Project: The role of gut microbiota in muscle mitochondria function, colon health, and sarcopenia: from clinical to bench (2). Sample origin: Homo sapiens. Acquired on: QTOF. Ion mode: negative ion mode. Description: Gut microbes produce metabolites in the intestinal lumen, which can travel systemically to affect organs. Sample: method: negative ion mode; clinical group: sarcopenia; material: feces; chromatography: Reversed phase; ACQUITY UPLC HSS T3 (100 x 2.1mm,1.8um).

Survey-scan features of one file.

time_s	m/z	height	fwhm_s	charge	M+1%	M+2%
75	259.130	8.6e2	8	-	-	-
75	265.077	6.5e2	3	-	-	-
75	221.987	6.4e2	4	-	-	-
75	120.039	6.1e2	4	-	-	-
75	206.021	6.0e2	4	-	-	-
75	204.087	6.0e2	4	-	-	-
75	296.007	5.5e2	2	-	-	-
75	271.925	4.2e2	4	-	-	-
75	164.058	4.2e2	4	-	-	-
75	219.012	3.5e2	5	-	-	-
75	256.961	3.1e2	2	-	-	-
75	272.929	2.6e2	3	-	-	-
75	133.051	1.7e3	4	-	-	-
75	241.884	6.5e2	5	-	-	-
75	360.071	4.9e2	3	-	-	-
75	249.904	4.5e2	3	-	-	-
76	99.009	7.1e2	4	-	-	-
76	277.860	6.8e2	4	-	-	-
76	240.995	6.4e2	5	-	-	-
76	243.882	4.5e2	3	-	-	-
76	115.040	4.5e2	18	-	-	-
76	210.940	3.9e2	5	-	-	-
77	222.041	1.6e3	5	-	-	-
77	102.056	6.4e2	5	-	-	-
77	162.020	6.2e2	5	-	-	-
77	279.857	5.4e2	5	-	-	-
77	160.040	5.1e2	4	-	-	-
77	277.086	3.8e2	3	-	-	-
77	330.070	3.9e2	3	-	-	-
78	236.059	9.9e2	3	-	-	-
78	135.031	7.9e2	4	-	-	-
78	150.042	5.0e2	4	-	-	-
78	303.050	3.9e2	2	-	-	-
78	393.893	3.6e2	16	-	-	-
79	229.902	4.0e2	11	-	-	-
79	157.051	2.9e2	3	-	-	-
79	282.083	8.1e2	3	-	-	-
80	201.124	7.5e2	4	-	-	-
80	237.088	2.7e2	2	-	-	-
80	210.088	7.4e2	5	-	-	-
80	369.140	6.1e2	4	-	-	-
80	345.093	5.3e2	3	-	-	-
80	138.019	4.3e2	4	-	-	-
81	235.073	5.2e2	6	-	-	-
81	145.051	4.6e2	12	-	-	-
81	487.121	3.7e2	4	-	-	-
81	94.030	5.9e2	5	-	-	-
82	176.837	1.1e3	48	-	-	-
82	189.858	2.7e2	2	-	-	-
82	121.922	2.6e2	5	-	-	-
82	201.834	4.1e2	5	-	-	-
82	184.884	3.7e2	11	-	-	-
83	147.067	1.1e3	7	-	-	-
83	171.066	9.4e2	4	-	-	-
83	247.039	6.5e2	5	-	-	-
83	295.930	5.0e2	3	-	-	-
83	235.954	3.7e2	3	-	-	-
83	195.933	2.8e2	3	-	-	-
83	271.930	2.5e2	2	-	-	-
83	227.904	9.1e2	10	-	-	-
83	387.186	3.9e2	7	-	-	-
83	59.015	3.6e2	10	-	-	-
83	167.882	2.7e2	4	-	-	-
84	158.847	5.0e2	18	-	-	-
84	129.056	3.6e2	8	-	-	-
84	216.909	2.8e2	5	-	-	-
85	144.067	4.4e2	4	-	-	-
85	141.841	3.8e2	5	-	-	-
86	167.909	2.9e2	12	-	-	-
86	125.874	1.8e3	21	-	-	-
86	157.863	4.5e2	32	-	-	-
86	243.896	4.3e2	7	-	-	-
87	125.036	5.4e2	3	-	-	-
87	157.051	5.0e2	6	-	-	-
87	159.860	3.3e2	8	-	-	-
87	215.140	9.7e2	8	-	-	-
88	236.060	1.5e3	7	-	-	-
88	127.871	1.2e3	20	-	-	-
88	103.920	1.1e3	53	-	-	-
88	193.816	4.4e2	11	-	-	-
88	384.934	4.0e2	38	-	-	-
88	101.025	2.6e2	7	-	-	-
88	180.053	1.5e3	5	-	-	-
88	177.845	7.0e2	13	-	-	-
88	181.839	3.2e2	10	-	-	-
88	167.882	2.8e2	4	-	-	-
89	196.048	1.1e3	5	-	-	-
89	97.960	4.9e2	41	-	-	-
89	153.041	4.6e2	4	-	-	-
89	245.896	3.5e2	9	-	-	-
89	382.094	2.5e2	3	-	-	-
89	495.168	1.1e3	5	-	-	-
89	159.066	7.9e2	8	-	-	-
89	180.831	2.8e2	3	-	-	-
90	468.151	5.2e2	6	-	-	-
90	209.949	5.2e2	42	-	-	-
90	281.248	3.4e2	23	-	-	-
90	124.891	3.3e2	14	-	-	-
90	186.883	2.5e2	4	-	-	-
90	285.128	7.3e2	7	-	-	-
